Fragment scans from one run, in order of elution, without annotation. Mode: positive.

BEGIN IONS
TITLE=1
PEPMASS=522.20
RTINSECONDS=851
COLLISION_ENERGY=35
178.969 9
197.106 5
288.922 3
312.881 5
323.744 5
324.861 79
342.322 9
343.061 9
366.328 17
391.115 6
393.242 6
396.087 10
411.372 6
415.369 6
422.011 3
433.294 5
434.400 7
468.459 4
475.971 4
485.424 16
486.297 48
486.965 100
489.754 13
503.432 85
504.540 68
509.831 5
513.046 11
END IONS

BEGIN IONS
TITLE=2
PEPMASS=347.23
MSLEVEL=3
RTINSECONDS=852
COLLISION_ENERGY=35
185.255 75
203.043 63
215.965 4
231.140 8
259.170 18
261.170 5
287.206 10
303.237 9
304.793 4
317.220 100
329.166 23
END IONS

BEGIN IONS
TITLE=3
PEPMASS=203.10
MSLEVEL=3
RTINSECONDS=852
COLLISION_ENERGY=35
143.106 33
185.010 100
END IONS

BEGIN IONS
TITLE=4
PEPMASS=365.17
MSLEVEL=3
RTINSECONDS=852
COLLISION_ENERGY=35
185.038 35
203.027 100
245.070 4
275.299 8
305.127 95
335.216 3
347.281 24
END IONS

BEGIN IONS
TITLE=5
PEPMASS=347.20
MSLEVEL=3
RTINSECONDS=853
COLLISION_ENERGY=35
185.096 41
287.204 62
309.186 69
333.499 100
END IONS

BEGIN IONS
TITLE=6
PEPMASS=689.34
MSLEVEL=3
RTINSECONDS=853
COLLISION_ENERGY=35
347.247 8
509.318 25
527.237 100
629.345 24
671.226 5
END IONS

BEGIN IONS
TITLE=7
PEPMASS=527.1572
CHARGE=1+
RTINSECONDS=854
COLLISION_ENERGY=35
347.129 41
365.181 100
467.136 23
509.266 13
END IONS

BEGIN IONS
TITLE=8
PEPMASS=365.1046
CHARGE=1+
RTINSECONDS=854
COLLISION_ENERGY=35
185.156 14
186.137 6
202.960 62
204.064 38
275.188 11
276.237 6
279.744 5
305.103 53
306.185 100
307.218 5
342.321 4
347.154 33
348.215 84
END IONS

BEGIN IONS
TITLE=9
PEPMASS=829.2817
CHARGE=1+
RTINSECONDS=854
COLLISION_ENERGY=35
283.250 20
355.000 12
396.370 12
473.444 10
602.863 49
648.474 13
709.399 23
736.493 63
754.977 20
775.191 73
793.228 78
809.622 100
810.881 27
811.574 86
END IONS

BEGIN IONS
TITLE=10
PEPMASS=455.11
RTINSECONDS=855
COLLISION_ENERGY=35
293.076 100
294.168 5
335.090 4
395.063 4
END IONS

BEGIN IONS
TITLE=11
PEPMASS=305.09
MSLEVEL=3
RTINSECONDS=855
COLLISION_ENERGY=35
143.018 9
184.968 7
245.116 100
287.084 9
END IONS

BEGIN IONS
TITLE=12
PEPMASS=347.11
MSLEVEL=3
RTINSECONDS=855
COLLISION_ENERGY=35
185.006 100
203.029 67
214.638 14
287.490 14
301.064 28
303.327 6
311.408 5
317.216 30
318.127 23
329.098 50
END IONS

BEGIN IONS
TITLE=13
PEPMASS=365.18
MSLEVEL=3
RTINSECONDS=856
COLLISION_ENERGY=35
184.992 63
203.017 100
245.015 8
275.107 6
305.173 70
335.298 3
347.319 32
END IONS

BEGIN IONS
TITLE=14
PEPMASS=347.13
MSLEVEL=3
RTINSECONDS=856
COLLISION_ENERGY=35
93.682 28
170.989 22
185.024 100
299.378 20
329.197 4
END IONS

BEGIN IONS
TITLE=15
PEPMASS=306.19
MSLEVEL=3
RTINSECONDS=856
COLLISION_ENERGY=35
142.855 7
185.015 20
186.093 6
245.436 16
246.142 100
258.298 9
276.301 17
288.027 29
END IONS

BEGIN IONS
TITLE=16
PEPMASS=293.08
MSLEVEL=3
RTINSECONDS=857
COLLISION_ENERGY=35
275.064 100
275.896 46
END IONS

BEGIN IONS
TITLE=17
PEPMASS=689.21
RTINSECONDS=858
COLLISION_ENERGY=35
347.203 21
365.242 16
467.436 3
509.332 47
510.267 4
527.235 100
528.316 10
569.215 4
629.307 44
630.435 8
671.192 9
END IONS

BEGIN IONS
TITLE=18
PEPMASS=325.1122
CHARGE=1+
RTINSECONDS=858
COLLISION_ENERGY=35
144.820 4
163.036 4
252.817 4
268.113 100
269.263 32
271.007 8
279.135 4
288.066 4
288.859 22
307.246 7
END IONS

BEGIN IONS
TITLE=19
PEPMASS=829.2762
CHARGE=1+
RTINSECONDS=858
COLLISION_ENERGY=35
365.032 10
547.063 35
599.690 89
694.638 18
695.244 100
769.611 17
785.691 26
792.890 51
807.161 25
END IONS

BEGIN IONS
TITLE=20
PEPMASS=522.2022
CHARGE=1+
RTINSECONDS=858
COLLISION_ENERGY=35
178.936 10
179.990 6
267.234 5
270.833 4
287.289 3
289.081 9
325.053 100
340.747 7
342.703 9
353.963 4
365.046 4
366.076 12
385.288 7
385.893 8
388.022 4
427.366 4
432.181 4
456.274 3
482.742 4
485.328 35
487.394 4
491.105 18
503.257 39
504.239 65
505.002 61
507.243 6
511.272 12
END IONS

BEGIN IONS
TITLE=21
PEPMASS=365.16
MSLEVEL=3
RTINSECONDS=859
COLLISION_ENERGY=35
185.023 40
203.084 100
245.216 5
275.176 18
305.197 71
347.208 26
END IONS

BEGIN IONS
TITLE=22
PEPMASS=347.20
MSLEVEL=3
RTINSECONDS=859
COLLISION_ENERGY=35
185.076 100
200.909 5
329.134 8
END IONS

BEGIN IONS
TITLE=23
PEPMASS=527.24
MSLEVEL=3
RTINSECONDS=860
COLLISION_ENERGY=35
203.100 5
305.182 7
347.161 91
365.172 100
366.303 5
407.302 6
437.399 8
438.082 3
467.280 42
509.266 17
END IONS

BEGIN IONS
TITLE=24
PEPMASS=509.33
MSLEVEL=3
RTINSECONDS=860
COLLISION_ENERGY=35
347.138 100
348.070 20
479.232 15
END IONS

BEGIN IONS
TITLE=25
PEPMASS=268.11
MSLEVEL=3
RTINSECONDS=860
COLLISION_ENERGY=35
212.047 100
252.067 7
END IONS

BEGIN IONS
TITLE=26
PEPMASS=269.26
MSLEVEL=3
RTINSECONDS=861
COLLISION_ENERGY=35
212.088 30
213.147 100
253.240 7
END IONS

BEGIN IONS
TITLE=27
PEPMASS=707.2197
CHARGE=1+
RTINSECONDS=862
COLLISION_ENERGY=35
365.266 100
633.768 4
670.932 5
END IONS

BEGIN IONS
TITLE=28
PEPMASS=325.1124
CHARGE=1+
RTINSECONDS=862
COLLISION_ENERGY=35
268.153 100
269.236 27
288.838 10
END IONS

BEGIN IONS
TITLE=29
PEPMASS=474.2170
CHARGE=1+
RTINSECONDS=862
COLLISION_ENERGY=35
145.059 17
180.206 8
199.092 4
234.231 5
266.051 7
306.916 8
311.282 14
312.206 13
318.373 11
324.726 100
338.992 12
340.292 8
342.030 16
342.857 58
366.048 6
370.166 52
378.328 5
382.146 12
383.319 11
384.115 22
385.258 4
392.899 12
427.881 6
438.077 31
448.495 12
455.391 4
456.097 79
457.467 9
END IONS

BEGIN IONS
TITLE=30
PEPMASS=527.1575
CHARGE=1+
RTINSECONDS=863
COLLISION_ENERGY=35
203.096 3
347.115 38
348.280 16
365.228 100
366.212 55
367.246 6
467.343 13
468.286 16
509.412 8
510.318 6
END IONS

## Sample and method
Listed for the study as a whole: food metagenome, blank sample
Mass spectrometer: LTQ-FT (Thermo Fisher Scientific)
This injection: organism: food metagenome; food: Bread
Project: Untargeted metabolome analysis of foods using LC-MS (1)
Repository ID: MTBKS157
